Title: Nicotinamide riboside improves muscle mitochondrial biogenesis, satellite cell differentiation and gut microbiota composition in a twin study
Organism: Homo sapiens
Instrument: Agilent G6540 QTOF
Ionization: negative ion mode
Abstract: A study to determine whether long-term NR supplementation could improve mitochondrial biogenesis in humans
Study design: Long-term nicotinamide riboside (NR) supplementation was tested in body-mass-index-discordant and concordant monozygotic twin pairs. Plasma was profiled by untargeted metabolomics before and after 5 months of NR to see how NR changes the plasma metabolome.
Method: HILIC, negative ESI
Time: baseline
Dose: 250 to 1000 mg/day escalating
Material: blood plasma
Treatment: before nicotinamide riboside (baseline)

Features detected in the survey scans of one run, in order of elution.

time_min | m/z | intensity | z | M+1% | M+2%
6.79 | 591.004 | 8.8e2 | - | - | -
6.79 | 479.000 | 8.8e2 | - | - | -
6.80 | 450.994 | 8.9e2 | - | - | -
6.80 | 469.000 | 8.3e2 | - | - | -
6.80 | 228.993 | 8.2e2 | - | - | -
6.81 | 426.979 | 9.6e2 | - | - | -
6.82 | 314.991 | 9.6e2 | - | - | -
6.82 | 428.994 | 8.4e2 | - | - | -
6.83 | 302.992 | 9.4e2 | - | - | -
6.83 | 616.997 | 8.4e2 | - | - | -
6.83 | 629.001 | 8.1e2 | - | - | -
6.85 | 268.988 | 1.2e3 | - | - | -
6.85 | 518.996 | 9.0e2 | - | - | -
6.87 | 468.995 | 1.1e3 | - | - | -
6.87 | 418.993 | 1.0e3 | - | - | -
6.87 | 430.997 | 8.2e2 | - | - | -
6.88 | 350.993 | 9.0e2 | - | - | -
6.88 | 341.002 | 8.9e2 | - | - | -
6.88 | 625.002 | 8.2e2 | - | - | -
6.88 | 465.003 | 8.1e2 | - | - | -
6.89 | 250.995 | 1.1e3 | - | - | -
6.89 | 246.990 | 9.7e2 | - | - | -
6.89 | 346.995 | 8.4e2 | - | - | -
6.90 | 132.030 | 9.6e2 | - | - | -
6.90 | 612.995 | 8.8e2 | - | - | -
6.91 | 280.986 | 8.4e2 | - | - | -
6.92 | 339.001 | 1.0e3 | - | - | -
6.92 | 514.997 | 1.0e3 | - | - | -
6.92 | 549.006 | 8.3e2 | - | - | -
6.92 | 634.995 | 8.1e2 | - | - | -
6.93 | 406.995 | 8.9e2 | - | - | -
6.93 | 510.997 | 8.9e2 | - | - | -
6.93 | 571.002 | 8.7e2 | - | - | -
6.93 | 470.996 | 8.7e2 | - | - | -
6.93 | 655.000 | 8.6e2 | - | - | -
6.93 | 531.001 | 8.5e2 | - | - | -
6.93 | 566.991 | 8.2e2 | - | - | -
6.94 | 296.997 | 9.0e2 | - | - | -
6.95 | 474.998 | 1.1e3 | - | - | -
6.95 | 452.996 | 9.5e2 | - | - | -
6.95 | 392.992 | 8.7e2 | - | - | -
6.95 | 737.002 | 8.5e2 | - | - | -
6.95 | 386.987 | 8.1e2 | - | - | -
6.96 | 318.987 | 1.1e3 | - | - | -
6.97 | 408.995 | 1.0e3 | - | - | -
6.97 | 332.998 | 8.1e2 | - | - | -
6.97 | 731.010 | 8.1e2 | - | - | -
6.98 | 226.993 | 9.6e2 | - | - | -
6.98 | 490.994 | 9.1e2 | - | - | -
6.98 | 312.991 | 9.0e2 | - | - | -
6.98 | 570.999 | 8.6e2 | - | - | -
6.98 | 426.987 | 8.2e2 | - | - | -
7.00 | 440.995 | 9.6e2 | - | - | -
7.01 | 252.988 | 1.0e3 | - | - | -
7.01 | 466.997 | 8.6e2 | - | - | -
7.02 | 268.986 | 1.0e3 | - | - | -
7.02 | 318.994 | 9.2e2 | - | - | -
7.02 | 374.988 | 8.1e2 | - | - | -
7.03 | 354.996 | 9.9e2 | - | - | -
7.03 | 382.996 | 9.8e2 | - | - | -
7.03 | 499.002 | 9.7e2 | - | - | -
7.03 | 218.987 | 9.5e2 | - | - | -
7.03 | 488.998 | 9.3e2 | - | - | -
7.03 | 396.991 | 8.3e2 | - | - | -
7.04 | 463.001 | 9.0e2 | - | - | -
7.04 | 384.996 | 8.6e2 | - | - | -
7.04 | 455.000 | 8.3e2 | - | - | -
7.04 | 368.988 | 8.1e2 | - | - | -
7.05 | 388.998 | 8.7e2 | - | - | -
7.05 | 420.994 | 8.2e2 | - | - | -
7.06 | 500.999 | 8.1e2 | - | - | -
7.07 | 366.992 | 8.8e2 | - | - | -
7.09 | 456.992 | 9.6e2 | - | - | -
7.11 | 579.002 | 9.6e2 | - | - | -
7.12 | 508.997 | 9.7e2 | - | - | -
7.12 | 585.002 | 9.5e2 | - | - | -
7.12 | 218.989 | 8.8e2 | - | - | -
7.12 | 438.999 | 8.2e2 | - | - | -
7.15 | 186.104 | 1.1e3 | - | - | -
7.15 | 396.990 | 8.7e2 | - | - | -
7.15 | 602.998 | 8.0e2 | - | - | -
7.16 | 390.997 | 1.1e3 | - | - | -
7.16 | 484.998 | 8.7e2 | - | - | -
7.17 | 368.990 | 1.2e3 | - | - | -
7.17 | 356.995 | 1.2e3 | - | - | -
7.17 | 466.997 | 1.0e3 | - | - | -
7.17 | 464.994 | 8.9e2 | - | - | -
7.17 | 472.994 | 8.8e2 | - | - | -
7.17 | 624.998 | 8.0e2 | - | - | -
7.19 | 537.002 | 8.6e2 | - | - | -
7.19 | 522.998 | 8.6e2 | - | - | -
7.19 | 529.000 | 8.2e2 | - | - | -
7.20 | 572.996 | 8.3e2 | - | - | -
7.20 | 478.995 | 8.1e2 | - | - | -
7.21 | 622.999 | 9.0e2 | - | - | -
7.21 | 492.990 | 8.6e2 | - | - | -
7.22 | 601.004 | 8.1e2 | - | - | -
7.23 | 432.994 | 1.3e3 | - | - | -
7.23 | 684.998 | 9.4e2 | - | - | -
7.23 | 476.993 | 8.7e2 | - | - | -
